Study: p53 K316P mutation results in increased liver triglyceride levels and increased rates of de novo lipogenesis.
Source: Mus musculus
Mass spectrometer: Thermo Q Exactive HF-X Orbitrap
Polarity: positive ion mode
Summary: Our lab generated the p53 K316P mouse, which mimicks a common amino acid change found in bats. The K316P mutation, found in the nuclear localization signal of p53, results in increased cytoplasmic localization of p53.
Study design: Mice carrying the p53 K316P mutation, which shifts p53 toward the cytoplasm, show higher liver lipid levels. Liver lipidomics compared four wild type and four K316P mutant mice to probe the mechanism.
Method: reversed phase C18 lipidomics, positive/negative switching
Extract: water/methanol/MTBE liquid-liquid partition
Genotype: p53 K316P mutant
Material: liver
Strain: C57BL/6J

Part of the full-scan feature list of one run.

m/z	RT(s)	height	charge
340.394	810	2.0e6	-
1399.966	811	1.8e7	1
1447.963	811	1.6e7	1
778.692	811	4.5e6	-
268.264	811	4.1e6	-
1421.946	811	3.4e6	-
830.723	812	2.1e7	1
973.726	812	1.8e7	1
695.503	812	1.6e7	1
863.693	812	1.2e7	1
673.519	812	8.3e6	1
991.714	812	5.7e6	-
804.707	812	5.1e6	1
1416.992	812	4.8e6	-
560.475	812	3.5e6	-
1489.951	814	5.5e6	-
1184.841	814	4.3e6	-
543.441	814	3.4e6	-
783.576	814	3.3e6	-
585.488	815	2.6e7	1
1277.357	815	2.2e7	1
1276.354	815	1.6e7	-
1496.958	815	3.6e6	-
287.237	815	2.9e6	-
296.295	815	2.0e6	-
1499.993	816	2.1e7	1
569.457	816	2.0e7	1
865.729	816	1.4e7	-
892.796	816	1.2e7	1
559.473	816	9.1e6	-
1030.876	816	7.9e6	-
839.713	816	7.1e6	-
887.710	816	6.6e6	1
619.528	816	2.8e6	-
1004.864	818	2.4e7	1
561.488	818	1.9e7	1
1022.819	818	1.7e7	1
587.504	818	1.6e7	1
967.713	818	1.1e7	-
889.725	818	9.4e6	-
1016.866	818	7.9e6	-
269.227	818	6.8e6	-
979.776	818	6.3e6	-
969.834	818	5.6e6	-
766.692	819	1.6e7	1
962.817	819	9.7e6	1
1504.023	819	7.8e6	1
467.410	819	6.0e6	-
493.426	819	5.3e6	-
1001.756	819	4.6e6	-
583.473	819	3.1e6	-
975.744	820	2.3e7	1
823.679	820	1.9e7	1
519.441	820	1.7e7	1
914.819	820	1.5e7	1
865.669	820	1.2e7	-
956.779	820	1.2e7	-
801.698	820	9.9e6	-
958.787	820	7.4e6	1
1752.430	820	7.0e6	-
902.817	820	5.0e6	-
545.457	822	2.7e7	1
928.834	822	1.6e7	1
675.536	822	1.3e7	-
671.502	822	1.2e7	-
1747.477	822	8.0e6	-
1703.419	822	5.5e6	-
955.854	823	1.6e7	-
1697.462	823	1.5e7	-
1728.429	823	9.0e6	1
912.803	823	8.5e6	1
1723.478	824	1.7e7	1
617.514	824	1.3e7	1
967.850	826	2.5e7	-
1749.491	826	2.1e7	1
218.688	826	1.3e7	-
1754.445	826	8.1e6	1
835.719	827	2.1e7	1
861.733	827	1.9e7	1
1775.506	827	1.5e7	-
1351.377	828	1.7e7	1
967.715	828	9.3e6	-
1799.507	828	8.2e6	1
990.850	830	2.3e7	-
311.237	830	9.1e6	-
1773.491	830	7.3e6	1
952.746	831	2.3e7	-
941.702	831	1.9e7	1
1005.867	831	1.0e7	-
1016.868	831	6.4e6	-
1825.524	831	5.5e6	-
1471.037	832	2.2e7	1
1475.995	832	2.0e7	1
1450.983	832	9.1e6	-
954.848	834	2.3e7	-
1480.030	834	2.1e7	1
1427.998	834	2.1e7	1
535.473	834	1.1e7	-
673.520	834	1.1e7	-
1445.024	834	9.6e6	1
